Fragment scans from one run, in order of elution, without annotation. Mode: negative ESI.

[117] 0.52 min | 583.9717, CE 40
tall (40-100%) at m/z 123.0573, 129.8778, 302.2724, 302.3107, 335.4090.

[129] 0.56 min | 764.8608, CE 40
tall (40-100%) at m/z 302.2815.
medium (10-40%) at m/z 59.0140, 74.9271, 157.1162, 246.1310, 256.0118.

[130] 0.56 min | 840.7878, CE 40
tall (40-100%) at m/z 302.2951.
medium (10-40%) at m/z 142.1852, 222.0810, 566.8236.

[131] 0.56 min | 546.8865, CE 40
tall (40-100%) at m/z 59.0139, 302.3068.
medium (10-40%) at m/z 234.9786, 264.9800, 299.0052, 320.1420.

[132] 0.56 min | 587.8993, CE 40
tall (40-100%) at m/z 59.0141, 234.9764, 235.9745, 302.2693, 302.3090.
medium (10-40%) at m/z 52.9234, 53.9391, 203.1889, 210.1145, 426.3084.

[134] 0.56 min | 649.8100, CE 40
tall (40-100%) at m/z 59.0141, 144.9012, 302.2873, 630.6211.

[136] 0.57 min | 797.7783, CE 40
tall (40-100%) at m/z 208.6735, 248.1541, 302.2907.
medium (10-40%) at m/z 56.7251, 74.7548, 95.6837, 112.3447, 189.4667.

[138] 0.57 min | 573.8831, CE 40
tall (40-100%) at m/z 302.2880.
medium (10-40%) at m/z 176.9993, 177.0874, 278.9454.

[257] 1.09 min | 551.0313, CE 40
tall (40-100%) at m/z 90.9344, 101.1360, 106.9284, 299.0311, 302.2808, 359.0083.

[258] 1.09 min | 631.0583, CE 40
tall (40-100%) at m/z 233.8577, 302.2916.
medium (10-40%) at m/z 52.5249, 109.6750, 455.5489.

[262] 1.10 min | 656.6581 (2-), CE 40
tall (40-100%) at m/z 208.5391, 302.2975, 628.0217, 656.6578, 1190.3108, 1234.3334.
medium (10-40%) at m/z 188.9464, 418.5510.

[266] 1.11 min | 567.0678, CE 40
tall (40-100%) at m/z 78.9593, 302.2854.
medium (10-40%) at m/z 65.9987, 83.0606, 107.1363, 121.1115, 330.9770, 374.8115.

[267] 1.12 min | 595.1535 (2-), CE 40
tall (40-100%) at m/z 89.0313, 128.0349, 185.1834, 299.4052, 302.2661, 302.3026, 328.3340, 402.8201, 751.5967.
medium (10-40%) at m/z 90.2119.

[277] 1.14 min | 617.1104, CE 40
tall (40-100%) at m/z 65.9440, 89.9200, 298.9949, 302.2708, 302.3056.

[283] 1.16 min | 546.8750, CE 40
tall (40-100%) at m/z 78.9593, 96.9698, 302.2741, 302.3145.
medium (10-40%) at m/z 52.0116, 67.0491, 101.1356, 292.2871.

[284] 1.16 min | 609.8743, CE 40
tall (40-100%) at m/z 78.9593, 96.9700, 302.2857, 352.8141.
medium (10-40%) at m/z 110.0971, 113.0704, 233.8526, 349.4210, 517.6945, 533.3600.

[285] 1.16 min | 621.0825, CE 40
tall (40-100%) at m/z 78.9593, 96.9696, 326.0430.
medium (10-40%) at m/z 96.9640, 127.9989, 167.0444, 193.0609, 302.2987, 360.0299, 542.5839.

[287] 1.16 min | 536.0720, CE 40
tall (40-100%) at m/z 78.9592, 96.9698.
medium (10-40%) at m/z 216.9285, 302.3039, 322.0455, 334.8507, 536.0643.
short (0-10%) at m/z 158.9256, 160.1453, 316.8405.

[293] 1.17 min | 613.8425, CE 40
tall (40-100%) at m/z 78.9593, 96.9699, 124.0079, 322.0446.
medium (10-40%) at m/z 436.7989.
short (0-10%) at m/z 198.9195, 259.9419, 300.8661, 302.2985, 323.0486.

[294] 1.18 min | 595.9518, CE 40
tall (40-100%) at m/z 78.9592, 96.9702, 198.9184, 216.9294, 302.2950.
medium (10-40%) at m/z 124.0075, 132.0298, 144.0027, 314.9081, 337.2025.

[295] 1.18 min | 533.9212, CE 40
tall (40-100%) at m/z 78.9592, 96.9699.
medium (10-40%) at m/z 59.9347, 124.0082, 174.0409, 302.2797, 302.3125, 417.9319.

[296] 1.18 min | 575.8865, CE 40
tall (40-100%) at m/z 78.9592, 96.9698, 124.0075.
medium (10-40%) at m/z 146.0467, 198.9187, 216.9289, 243.9668, 302.2899, 379.8998, 421.8811.

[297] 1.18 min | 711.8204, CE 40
tall (40-100%) at m/z 78.9593, 96.9696, 124.0077, 302.2944.
medium (10-40%) at m/z 50.9188, 142.9954, 153.0891, 174.0387, 270.1257, 588.9333.

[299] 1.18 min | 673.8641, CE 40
tall (40-100%) at m/z 78.9593, 124.0079.
medium (10-40%) at m/z 96.9694, 107.9022, 238.3028, 271.0064, 302.2975.

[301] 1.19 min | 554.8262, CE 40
tall (40-100%) at m/z 78.9593, 124.0079, 302.3023.
medium (10-40%) at m/z 53.0560, 58.9385, 75.9037, 96.9700, 101.1336, 132.0313, 320.1315.

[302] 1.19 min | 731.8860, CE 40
tall (40-100%) at m/z 78.9593, 124.0078.
medium (10-40%) at m/z 93.1014, 96.9702, 302.2837, 348.7602, 400.4305, 511.1217, 511.8138, 539.2116.

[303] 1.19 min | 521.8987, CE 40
tall (40-100%) at m/z 78.9593, 124.0079.
medium (10-40%) at m/z 168.0281, 287.9877, 302.3007, 405.9098.
short (0-10%) at m/z 79.9574, 96.9699, 146.0473, 359.0428.

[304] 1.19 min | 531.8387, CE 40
tall (40-100%) at m/z 124.0077.
medium (10-40%) at m/z 78.9593, 96.9698, 271.0054, 302.3002.
short (0-10%) at m/z 79.9577, 92.9283, 140.0129, 259.9398, 316.8425.

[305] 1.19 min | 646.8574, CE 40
tall (40-100%) at m/z 124.0077.
medium (10-40%) at m/z 78.9594, 96.9700, 243.9652, 271.0053, 302.2832.
short (0-10%) at m/z 79.9576, 106.9441, 168.0291, 503.2554.

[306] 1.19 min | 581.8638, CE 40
tall (40-100%) at m/z 124.0078.
medium (10-40%) at m/z 78.9593, 132.0307, 302.2930.
short (0-10%) at m/z 96.9699, 243.9692, 287.3324, 310.7539.

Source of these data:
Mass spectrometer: Thermo Q Exactive HF hybrid Orbitrap
Preparation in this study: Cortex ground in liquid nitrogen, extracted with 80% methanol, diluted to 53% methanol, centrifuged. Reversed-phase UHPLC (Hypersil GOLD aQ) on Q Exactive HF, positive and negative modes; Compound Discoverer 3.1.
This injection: run type: pooled QC; material: Brain cortex; chromatography: Reversed phase; Thermo Hypersil GOLD aQ (100 x 2.1mm,1.9um)
Title: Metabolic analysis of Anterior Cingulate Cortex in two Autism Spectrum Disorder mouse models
